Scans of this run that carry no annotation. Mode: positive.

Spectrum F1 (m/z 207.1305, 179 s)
strong (>30%): 105.077 108.092 141.093 141.961 147.088 149.097 162.024 168.074 180.054 193.041

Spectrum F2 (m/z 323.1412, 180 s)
strong (>30%): 151.037 170.069 271.048 277.058 290.895 302.832 305.063 307.133 307.191 321.123

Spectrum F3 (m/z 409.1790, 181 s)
strong (>30%): 409.180
medium (5-30%): 121.065 237.979 241.096 276.147 278.168 352.934 405.205 406.151 407.411

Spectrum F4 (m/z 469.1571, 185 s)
strong (>30%): 283.146 467.187
medium (5-30%): 106.081 123.044 150.058 167.061 177.102 189.082 232.767 270.930

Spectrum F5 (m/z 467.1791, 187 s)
strong (>30%): 147.088 149.094 153.128 281.020 281.127 362.135 456.667 465.209 465.243 467.184

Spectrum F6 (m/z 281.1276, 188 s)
strong (>30%): 107.088 115.054 124.053 205.121 221.128 225.110 249.201 265.142 269.085 279.132

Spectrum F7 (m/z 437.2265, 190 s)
strong (>30%): 167.077 195.034 197.004 213.078 237.108 280.094 297.027 310.114 412.210 418.155

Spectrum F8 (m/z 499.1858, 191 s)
strong (>30%): 137.060 167.104 181.055 267.166 287.176 344.711 371.133 452.225 494.456 497.224

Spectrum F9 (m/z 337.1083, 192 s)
strong (>30%): 335.150 337.106
medium (5-30%): 115.039 123.042 127.039 171.107 211.099 233.077 303.303 324.902

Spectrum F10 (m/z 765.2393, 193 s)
strong (>30%): 765.248
medium (5-30%): 191.909 315.157 331.214 451.206 455.218 524.316 632.583 762.732 762.809

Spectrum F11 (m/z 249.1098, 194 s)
strong (>30%): 104.068 128.061 137.094 156.967 157.052 167.115 188.076 191.071 207.092 231.125

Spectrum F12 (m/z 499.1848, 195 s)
strong (>30%): 499.190
medium (5-30%): 133.012 151.030 182.058 281.004 321.107 325.160 369.842 400.065 497.244

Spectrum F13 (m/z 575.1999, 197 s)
strong (>30%): 136.083 166.969 167.077 181.052 267.120 284.125 337.106 425.083 440.197 573.323

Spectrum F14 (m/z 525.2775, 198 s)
strong (>30%): 154.061 174.066 181.048 219.102 265.081 267.159 283.151 284.142 327.157 347.117

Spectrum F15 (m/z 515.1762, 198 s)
strong (>30%): 116.079 145.053 181.051 290.074 306.128 343.102 354.154 429.064 513.168 515.181

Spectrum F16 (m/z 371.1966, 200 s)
strong (>30%): 170.194 222.037 309.168 317.202 324.098 327.097 351.223 352.145 353.959 369.223

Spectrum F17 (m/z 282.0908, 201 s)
strong (>30%): 97.067 105.069 201.011 226.215 247.139 253.141 260.091 261.110 263.056 270.051

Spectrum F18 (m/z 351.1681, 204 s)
strong (>30%): 98.986 121.050 125.064 183.060 249.145 283.143 310.097 333.162 338.952 349.159

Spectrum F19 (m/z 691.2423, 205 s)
strong (>30%): 250.136 313.164 335.141 351.173 480.692 493.103 521.294 545.210 560.683 592.714

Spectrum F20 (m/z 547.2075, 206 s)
strong (>30%): 545.203 547.209
medium (5-30%): 163.044 167.074 265.143 306.058 306.877 390.135 408.111 536.804

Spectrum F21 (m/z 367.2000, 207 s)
strong (>30%): 365.135 367.204
medium (5-30%): 123.049 201.118 223.068 266.048 269.193 270.095 285.136 352.160

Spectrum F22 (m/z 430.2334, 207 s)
strong (>30%): 99.052 150.063 173.099 205.061 216.122 251.163 273.037 308.081 424.225 427.939

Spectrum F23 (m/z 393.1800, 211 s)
strong (>30%): 113.062 155.070 155.105 167.071 219.079 220.114 222.946 264.145 301.234 391.214

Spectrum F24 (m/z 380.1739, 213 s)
strong (>30%): 248.139 249.144
medium (5-30%): 149.062 167.074 235.092 269.062 284.303 310.077 322.914 327.198

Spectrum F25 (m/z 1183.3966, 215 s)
strong (>30%): 377.115 603.205 604.193 605.192 853.424
medium (5-30%): 212.094 357.100 544.425 607.245 609.191

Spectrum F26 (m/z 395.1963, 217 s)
strong (>30%): 105.073 191.066 207.098 211.095 245.190 281.160 324.095 378.167 385.185 393.187

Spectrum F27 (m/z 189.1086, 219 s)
strong (>30%): 98.105 125.096 137.102 143.113 171.100 189.111
medium (5-30%): 123.115 128.141 135.079 165.025

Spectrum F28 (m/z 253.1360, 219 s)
strong (>30%): 253.136
medium (5-30%): 107.020 107.051 121.070 123.011 123.080 155.085 177.054 185.067 235.034

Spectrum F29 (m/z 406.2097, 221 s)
strong (>30%): 175.113 177.110 198.093 198.878 208.105 221.143 257.058 268.097 301.103 381.904

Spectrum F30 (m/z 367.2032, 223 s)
strong (>30%): 365.135 365.194 367.208
medium (5-30%): 111.048 125.055 135.035 162.072 257.156 281.107 315.136

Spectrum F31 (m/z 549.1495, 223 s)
strong (>30%): 307.161 337.105 549.156
medium (5-30%): 133.095 231.009 248.078 338.099 365.106 394.681 438.132

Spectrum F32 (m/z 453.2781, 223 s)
strong (>30%): 283.142 295.131 334.053 417.221 427.153 450.734 450.880 451.194 451.257 453.284

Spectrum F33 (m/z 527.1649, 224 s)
strong (>30%): 181.050 185.082 343.098
medium (5-30%): 125.062 138.028 139.024 141.055 153.056 182.058 199.063

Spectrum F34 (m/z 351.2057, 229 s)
strong (>30%): 220.891 227.078 229.116 349.194
medium (5-30%): 117.069 178.998 195.107 316.774 327.026 349.133

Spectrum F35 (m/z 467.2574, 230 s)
strong (>30%): 112.120 139.073 175.129 195.045 269.098 349.197 373.137 443.125 465.243 467.264

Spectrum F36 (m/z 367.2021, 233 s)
strong (>30%): 251.127 365.134 365.197
medium (5-30%): 109.104 227.138 252.124 265.143 309.166 319.087 348.208

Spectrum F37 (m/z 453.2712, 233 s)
strong (>30%): 97.102 117.065 183.025 310.135 331.163 335.188 403.692 405.228 451.234 451.269

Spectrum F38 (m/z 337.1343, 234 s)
strong (>30%): 335.186 337.136
medium (5-30%): 123.046 128.066 142.079 174.061 233.085 283.146 293.136 319.187

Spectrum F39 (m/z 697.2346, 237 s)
strong (>30%): 107.041 236.076 416.070 423.651 432.257 493.252 531.522 576.013 608.693 625.170

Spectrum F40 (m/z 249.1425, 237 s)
strong (>30%): 249.145
medium (5-30%): 97.073 105.030 192.093 205.083 215.111 231.178 233.085 242.095 247.133

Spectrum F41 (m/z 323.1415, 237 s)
strong (>30%): 140.974 205.078 223.142 239.128 244.140 289.170 305.219 308.874 321.126 321.172

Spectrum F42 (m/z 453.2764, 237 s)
strong (>30%): 451.265 453.272
medium (5-30%): 123.044 166.049 205.072 277.110 300.001 411.140 420.164 433.176

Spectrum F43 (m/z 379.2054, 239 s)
strong (>30%): 133.062 138.063 311.155 353.255 369.099 377.188 379.208
medium (5-30%): 187.152 248.106 263.124

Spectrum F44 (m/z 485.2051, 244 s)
strong (>30%): 149.055 328.117 385.084 479.689 483.199 483.246
medium (5-30%): 257.122 316.101 379.190 452.162

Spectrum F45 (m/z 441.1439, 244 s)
strong (>30%): 135.084 305.166 441.150
medium (5-30%): 133.063 160.125 181.052 261.110 278.125 339.954 341.703

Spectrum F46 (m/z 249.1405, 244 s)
strong (>30%): 249.144
medium (5-30%): 98.975 135.055 137.022 167.108 211.058 228.150 229.056 242.093 247.123

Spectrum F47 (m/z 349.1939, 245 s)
strong (>30%): 349.197
medium (5-30%): 123.080 143.087 209.065 231.136 235.126 243.072 283.026 335.243 347.184

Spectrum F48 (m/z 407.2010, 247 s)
strong (>30%): 405.204 407.205
medium (5-30%): 183.109 187.108 225.046 231.060 251.128 350.109 371.244 391.213

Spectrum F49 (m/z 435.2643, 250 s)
strong (>30%): 139.839 177.041 183.058 351.175 355.230 369.107 397.069 424.820 433.231 435.268

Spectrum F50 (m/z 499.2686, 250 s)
strong (>30%): 174.103 178.110 254.140 269.092 293.143 325.117 383.165 441.141 490.763 496.933

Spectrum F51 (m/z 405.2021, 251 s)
strong (>30%): 121.063 189.140 297.141 332.088 354.173 357.187 361.197 403.160 403.223 405.197

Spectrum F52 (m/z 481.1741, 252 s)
strong (>30%): 139.038 143.094 441.148 479.241 481.181
medium (5-30%): 189.126 225.109 279.122 363.151 390.336

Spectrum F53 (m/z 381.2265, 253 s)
strong (>30%): 147.084 167.072 303.210 319.134 352.198 363.261 365.175 379.012 379.182 379.238

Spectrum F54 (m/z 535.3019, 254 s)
strong (>30%): 107.088 137.062 154.080 208.116 295.160 333.136 394.159 427.095 479.308 533.274

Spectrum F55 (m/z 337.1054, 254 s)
strong (>30%): 335.186 337.104
medium (5-30%): 95.050 113.092 193.838 215.797 220.181 319.148 326.935 335.225

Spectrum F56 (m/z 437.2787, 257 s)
strong (>30%): 135.081 417.260 435.242 435.268 437.282
medium (5-30%): 248.100 260.097 268.097 322.099 333.164

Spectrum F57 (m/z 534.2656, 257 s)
strong (>30%): 89.962 153.086 264.077 266.181 267.158 287.166 375.138 380.113 477.220 531.303

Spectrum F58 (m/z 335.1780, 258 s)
strong (>30%): 335.181
medium (5-30%): 137.059 145.982 240.025 280.040 293.262 295.225 301.178 317.146 333.201

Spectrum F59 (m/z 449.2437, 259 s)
strong (>30%): 335.181 431.233 447.234 447.272 449.243
medium (5-30%): 209.080 225.772 391.204 438.182 447.097

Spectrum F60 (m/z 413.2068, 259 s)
strong (>30%): 165.058 168.076 181.049 311.180 359.281 363.181 367.169 387.028 405.185 411.271

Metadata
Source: Homo sapiens
Acquired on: maXis
Preparation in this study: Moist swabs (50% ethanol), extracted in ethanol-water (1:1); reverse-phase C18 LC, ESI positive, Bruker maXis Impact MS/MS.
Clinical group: healthy
Method: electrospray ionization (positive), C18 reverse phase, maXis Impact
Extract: ethanol-water (1:1)
Material: skin swab
Dataset: 3D molecular analysis of skin surface -man -Woman. MS/MS Data
